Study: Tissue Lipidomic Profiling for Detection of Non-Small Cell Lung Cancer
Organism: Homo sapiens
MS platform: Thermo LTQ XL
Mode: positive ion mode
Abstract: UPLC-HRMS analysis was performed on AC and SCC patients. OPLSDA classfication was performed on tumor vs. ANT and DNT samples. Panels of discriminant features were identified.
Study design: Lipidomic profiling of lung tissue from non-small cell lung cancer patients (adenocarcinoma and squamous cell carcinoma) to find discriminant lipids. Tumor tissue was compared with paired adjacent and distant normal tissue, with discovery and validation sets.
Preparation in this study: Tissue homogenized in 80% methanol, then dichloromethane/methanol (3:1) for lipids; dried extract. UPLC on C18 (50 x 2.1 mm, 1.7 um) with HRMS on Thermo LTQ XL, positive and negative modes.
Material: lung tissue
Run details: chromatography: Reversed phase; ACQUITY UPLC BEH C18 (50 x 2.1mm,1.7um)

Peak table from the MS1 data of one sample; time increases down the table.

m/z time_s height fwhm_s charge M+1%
799.6020 727 1.7e6 7 - -
658.5891 727 1.3e6 31 - -
743.5415 727 9.3e5 50 - -
130.1590 727 8.0e5 48 - -
674.5866 728 3.8e6 30 1 50
664.6012 728 2.9e6 28 - -
352.3208 728 9.3e5 71 - -
264.2683 728 8.6e5 64 - -
684.2021 728 7.9e5 44 - -
696.5915 728 7.7e5 7 - -
591.4953 729 3.5e6 38 - -
844.6869 729 2.5e6 25 - -
927.7470 729 1.9e6 61 - -
551.5031 729 1.8e6 28 1 37
203.1793 729 1.3e6 24 - -
627.5322 730 5.7e6 27 - -
664.4565 730 5.5e6 127 - -
361.2733 730 4.9e6 32 1 34
764.6395 730 4.1e6 48 - -
313.2734 730 3.3e6 40 - -
586.5406 730 2.2e6 24 1 54
118.0864 730 1.5e6 20 - -
757.6223 730 1.1e6 41 - -
165.6404 730 1.0e6 24 - -
287.2366 732 3.7e6 27 1 27
690.2443 732 1.7e6 25 - -
839.6978 732 1.4e6 30 - -
631.5811 732 1.2e6 12 - -
269.2262 733 1.7e6 20 - -
204.0867 733 9.3e5 45 - -
688.5864 734 8.1e6 28 1 61
578.5224 734 1.7e6 26 - -
366.1393 734 1.5e6 38 - -
778.6520 734 1.3e6 33 - -
693.5426 734 1.0e6 38 - -
314.2770 734 8.5e5 28 - -
765.6422 735 2.1e6 44 - -
764.5443 735 9.6e5 48 - -
595.5288 735 8.7e5 18 - -
360.3623 735 7.2e5 17 - -
680.4795 736 4.1e6 118 1 56
633.4852 736 2.3e6 25 - -
641.5863 736 1.3e6 26 - -
579.5335 736 9.2e5 38 - -
124.0870 736 9.1e5 38 - -
356.3521 736 7.9e5 76 - -
795.5706 736 7.4e5 25 - -
122.0813 738 5.0e6 54 - -
577.5185 738 3.6e6 35 - -
676.5898 738 1.1e6 28 - -
892.6766 738 8.1e5 8 - -
670.5358 739 1.4e6 24 - -
828.6462 739 1.3e6 31 - -
795.6427 739 8.6e5 26 - -
766.6480 739 8.2e5 11 - -
385.3504 740 3.4e6 48 - -
790.6551 740 2.5e6 34 - -
789.5442 740 1.4e6 25 - -
407.3322 740 1.3e6 43 - -
845.6894 740 1.2e6 27 - -
552.5063 740 9.7e5 9 - -
576.5709 740 8.1e5 8 - -
133.1011 740 6.8e5 32 - -
666.6165 741 2.0e6 28 - -
685.5047 741 2.0e6 39 - -
710.5921 741 1.7e6 34 - -
792.6667 741 1.4e6 44 - -
118.0653 741 9.3e5 27 - -
297.2423 741 7.6e5 12 - -
625.5343 741 7.0e5 12 - -
144.1018 742 1.3e6 66 - -
946.7669 742 1.0e6 46 - -
903.7020 742 9.1e5 35 - -
415.2112 742 7.8e5 17 - -
629.5662 743 2.0e6 46 1 59
283.2823 743 7.3e5 15 - -
228.1957 745 2.0e6 40 - -
340.2927 745 1.3e6 43 - -
904.5898 745 1.3e6 35 - -
144.9820 745 1.1e6 36 - -
645.6010 745 8.3e5 28 - -
552.5715 746 1.7e6 30 - -
172.1330 746 1.4e6 79 - -
856.6975 746 1.4e6 22 - -
102.1281 746 1.4e6 47 - -
669.5583 746 1.3e6 55 - -
988.7273 746 1.2e6 12 - -
634.4886 746 1.1e6 33 - -
553.5748 746 9.9e5 26 - -
102.0918 747 4.3e6 33 - -
902.6987 747 1.5e6 34 - -
794.6429 747 1.4e6 27 - -
601.5345 747 9.8e5 6 - -
815.5615 747 9.8e5 24 - -
898.6649 747 9.3e5 12 - -
226.1800 747 8.4e5 46 - -
745.6223 747 7.6e5 20 - -
682.6341 748 2.5e6 25 - -
944.7530 748 1.0e6 51 1 59
422.3029 748 7.8e5 27 - -
807.6081 749 7.6e6 31 1 27
339.2891 749 5.3e6 42 - -
406.3290 749 4.1e6 49 - -
828.6741 749 3.1e6 8 - -
924.7281 749 1.7e6 35 - -
756.5506 749 1.6e6 43 - -
318.3002 749 1.6e6 43 - -
700.5268 749 1.3e6 15 - -
114.0916 749 1.1e6 45 - -
574.5556 749 8.3e5 20 - -
823.6036 749 7.7e5 19 - -
791.6590 751 1.7e6 33 - -
667.6201 751 1.3e6 28 - -
354.3365 751 1.2e6 131 - -
158.1175 751 7.1e5 6 - -
365.1053 752 1.8e6 33 - -
454.2924 752 1.0e6 25 - -
560.5008 752 8.5e5 8 - -
686.5048 752 8.0e5 31 - -
429.3726 752 6.9e5 37 - -
683.6369 753 1.3e6 19 - -
757.5544 753 1.0e6 57 - -
301.2161 753 8.7e5 28 - -
783.5684 753 8.6e5 15 - -
756.6288 753 8.0e5 28 - -
648.6281 754 1.8e6 23 1 46
723.6101 754 1.4e6 28 - -
925.7306 754 1.3e6 19 - -
721.5063 754 1.3e6 50 - -
369.4283 754 9.1e5 38 - -
738.5428 754 8.6e5 45 - -
1116.7769 755 1.8e6 23 - -
442.4002 755 1.3e6 36 - -
371.3581 755 7.7e5 33 - -
161.1323 755 7.1e5 12 - -
855.6951 756 2.0e6 40 - -
214.1800 756 8.7e5 22 - -
837.6193 756 8.3e5 40 - -
670.5611 756 8.3e5 20 - -
834.6546 756 8.0e5 12 - -
872.6272 756 6.9e5 14 - -
274.2738 758 1.9e6 62 - -
656.6184 758 1.1e6 23 - -
676.5268 758 6.9e5 40 - -
845.7104 759 1.1e6 16 - -
319.2266 759 9.7e5 41 - -
775.6046 759 9.2e5 31 - -
766.6485 759 7.2e5 9 - -
370.3546 760 4.6e6 28 - -
1156.7695 760 1.1e6 18 - -
149.0233 760 8.6e5 45 - -
171.1491 760 7.6e5 41 - -
175.1480 761 7.5e5 17 - -
569.5696 761 7.1e5 26 - -
578.5867 762 3.8e6 15 1 38
1137.7951 762 1.4e6 21 - -
770.6477 762 1.2e6 13 - -
696.5916 762 1.0e6 27 - -
803.5759 762 7.2e5 13 - -
172.2058 762 6.9e5 13 - -
828.6924 764 5.8e6 20 - -
452.3215 764 3.7e6 57 - -
802.6856 764 3.3e6 18 - -
462.2974 764 2.2e6 23 - -
799.6032 764 2.0e6 49 - -
277.2160 764 1.9e6 20 - -
631.6214 764 1.5e6 24 - -
1117.7792 764 1.4e6 28 - -
736.6085 764 1.2e6 59 - -
367.3357 764 1.1e6 31 - -
392.2920 764 9.8e5 21 - -
876.7239 764 9.6e5 14 - -
480.3082 765 3.7e6 23 1 34
628.5533 765 3.2e6 16 - -
627.5522 765 1.5e6 22 - -
928.7561 765 1.3e6 31 1 61
310.3103 765 1.2e6 124 - -
340.3484 765 9.6e5 53 - -
780.6191 765 8.1e5 17 - -
123.0554 765 7.6e5 16 - -
293.2109 765 7.1e5 44 - -
714.6026 766 5.7e6 21 1 53
659.5004 766 4.4e6 13 1 31
589.5550 766 3.4e6 25 - -
621.5442 766 1.2e6 14 - -
687.5716 766 1.1e6 40 - -
730.6290 766 1.1e6 10 - -
603.5336 767 4.4e6 20 1 42
295.2265 767 2.5e6 25 1 22
824.6148 767 2.4e6 24 - -
730.6424 767 1.7e6 29 - -
604.6019 767 1.6e6 25 1 56
762.6372 767 1.2e6 4 - -
182.6409 767 7.7e5 21 - -
771.6532 767 7.5e5 9 - -
945.7571 767 6.9e5 10 - -
599.5024 767 6.8e5 14 - -
849.7052 769 4.0e6 20 1 47
700.6136 769 1.7e6 30 - -
763.6362 769 1.0e6 17 - -
